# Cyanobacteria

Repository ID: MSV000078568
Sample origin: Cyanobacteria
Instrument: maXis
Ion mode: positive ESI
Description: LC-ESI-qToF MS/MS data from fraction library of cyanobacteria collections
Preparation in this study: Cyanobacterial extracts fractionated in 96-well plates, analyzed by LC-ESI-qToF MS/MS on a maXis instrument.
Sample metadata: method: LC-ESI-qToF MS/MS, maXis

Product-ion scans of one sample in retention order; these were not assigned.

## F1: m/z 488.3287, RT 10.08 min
188.105;0.041
226.957;0.053
298.171;0.044
366.683;0.044
468.377;0.051
485.300;0.048
485.344;0.097
486.346;0.057
486.497;0.078
488.335;1.000

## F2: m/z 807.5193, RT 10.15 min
185.041;0.111
301.087;0.063
373.109;0.102
471.219;0.066
497.312;0.123
498.304;0.071
507.357;0.063
557.323;0.064
789.510;0.147
807.523;1.000

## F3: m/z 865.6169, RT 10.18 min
90.982;0.104
226.948;0.180
260.146;0.104
388.848;0.119
430.907;0.131
456.845;0.113
524.823;0.104
715.365;0.135
837.477;0.117
865.618;1.000

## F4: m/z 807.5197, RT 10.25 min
497.307;0.126
681.416;0.155
682.422;0.066
721.447;0.103
722.446;0.056
761.479;0.124
762.488;0.091
789.509;0.040
790.518;0.040
807.524;1.000

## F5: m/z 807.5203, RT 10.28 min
146.120;0.181
226.952;0.283
413.265;0.261
414.267;0.174
497.310;0.141
681.419;0.136
721.433;0.174
761.475;0.248
805.513;0.201
807.525;1.000

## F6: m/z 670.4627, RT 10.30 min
158.118;0.083
333.203;0.077
338.267;0.068
339.275;0.054
360.251;0.569
361.252;0.204
378.260;0.053
543.392;0.098
584.387;0.076
670.464;1.000

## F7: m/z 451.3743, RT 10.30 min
130.118;0.081
178.982;0.066
228.234;0.069
389.347;0.074
407.762;0.066
409.343;0.081
413.253;0.104
413.283;0.068
449.199;0.061
451.375;1.000

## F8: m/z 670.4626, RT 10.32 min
140.107;0.126
158.117;0.155
333.201;0.160
338.268;0.108
360.250;0.755
361.251;0.239
584.388;0.124
624.423;0.143
652.452;0.088
670.465;1.000

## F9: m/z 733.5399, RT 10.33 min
193.088;0.106
226.950;0.130
270.975;0.093
326.189;0.100
335.179;0.106
381.236;0.098
430.908;0.217
455.184;0.093
578.425;0.093
733.540;1.000

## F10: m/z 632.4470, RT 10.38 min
226.952;0.134
234.185;0.091
362.928;0.129
376.249;0.055
421.257;0.160
422.261;0.051
430.913;0.097
498.914;0.033
630.440;0.041
632.452;1.000

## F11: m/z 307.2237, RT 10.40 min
101.060;0.077
121.100;0.077
179.148;0.077
226.946;0.081
238.906;0.089
261.042;0.085
262.876;0.079
267.155;0.083
305.158;0.797
307.223;1.000

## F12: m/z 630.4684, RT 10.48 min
158.967;0.787
362.927;0.954
376.249;0.519
495.312;0.583
498.897;0.583
519.271;0.621
561.285;1.000
563.304;0.611
628.457;0.621
630.468;0.741

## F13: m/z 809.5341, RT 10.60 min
226.948;0.113
243.082;0.095
442.869;0.092
497.308;0.133
604.799;0.088
679.418;0.142
721.447;0.266
791.524;0.095
807.525;0.146
809.537;1.000

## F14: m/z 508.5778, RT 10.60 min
125.060;0.047
184.894;0.064
226.947;0.104
228.228;0.048
434.823;0.054
465.282;0.054
500.359;0.048
505.859;0.051
506.556;0.065
508.579;1.000

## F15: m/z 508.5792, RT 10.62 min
133.082;0.058
184.886;0.044
252.268;0.057
266.193;0.044
270.318;0.077
285.337;0.052
304.979;0.047
322.820;0.044
506.559;0.053
508.582;1.000

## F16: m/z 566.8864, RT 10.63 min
158.962;0.218
226.952;0.453
362.929;0.267
430.922;0.347
435.254;0.182
462.237;0.158
535.309;0.176
563.307;0.616
564.304;1.000
565.306;0.375

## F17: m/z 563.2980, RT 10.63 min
226.948;0.067
362.929;0.074
434.247;0.047
435.251;0.150
436.257;0.055
447.216;0.095
534.261;0.046
535.299;0.150
536.270;0.105
563.303;1.000

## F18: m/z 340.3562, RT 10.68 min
125.093;0.068
142.940;0.078
143.069;0.082
144.133;0.062
158.114;0.075
228.890;0.064
268.304;0.075
308.184;0.075
338.342;0.119
340.355;1.000

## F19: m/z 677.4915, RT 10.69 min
141.114;0.081
174.939;0.083
263.165;0.087
340.358;0.132
342.941;0.083
360.256;0.107
376.243;1.000
377.251;0.127
622.394;0.094
674.491;0.089

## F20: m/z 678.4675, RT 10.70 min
158.961;0.140
200.960;0.085
226.947;0.136
318.933;0.082
340.353;0.111
376.245;1.000
377.251;0.257
540.800;0.092
543.010;0.082
675.646;0.111

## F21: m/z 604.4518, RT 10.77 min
376.246;1.000
377.250;0.223
378.253;0.045
604.455;0.438

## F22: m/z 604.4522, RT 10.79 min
156.104;0.022
226.951;0.021
376.247;1.000
377.249;0.205
378.251;0.048
604.457;0.432

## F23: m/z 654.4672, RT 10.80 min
226.949;0.022
359.241;0.023
360.245;0.025
376.246;1.000
377.249;0.192
378.250;0.039
654.474;0.191

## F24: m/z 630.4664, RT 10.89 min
158.965;0.068
226.952;0.201
362.927;0.152
376.246;1.000
377.249;0.259
378.251;0.073
430.914;0.095
498.905;0.066
628.459;0.051
630.469;0.550

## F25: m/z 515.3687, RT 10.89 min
107.969;0.066
137.133;0.070
162.091;0.061
226.947;0.102
239.141;0.059
279.196;0.058
294.955;0.071
320.877;0.070
325.823;0.057
515.367;1.000

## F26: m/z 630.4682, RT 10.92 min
109.986;0.031
204.856;0.038
226.948;0.097
362.928;0.067
376.246;1.000
377.248;0.233
378.257;0.061
430.906;0.069
628.446;0.056
630.470;0.457

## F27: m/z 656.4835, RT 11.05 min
234.173;0.047
252.874;0.050
354.272;0.054
376.244;1.000
377.248;0.305
377.374;0.046
378.249;0.054
524.818;0.055
654.484;0.047
656.485;0.262

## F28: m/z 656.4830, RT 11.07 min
226.954;0.060
252.873;0.025
358.232;0.023
376.245;1.000
377.250;0.224
378.254;0.035
653.443;0.023
654.461;0.024
656.486;0.727

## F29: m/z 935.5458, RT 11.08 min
226.951;1.000
362.924;0.479
388.849;0.312
498.908;0.464
503.243;0.370
504.242;0.375
535.271;0.323
581.256;0.391
659.365;0.495
660.361;0.323

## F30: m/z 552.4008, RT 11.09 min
112.115;0.017
158.117;0.043
158.936;0.010
180.097;0.026
360.250;0.145
361.252;0.055
362.931;0.011
395.287;0.011
550.604;0.023
552.403;1.000
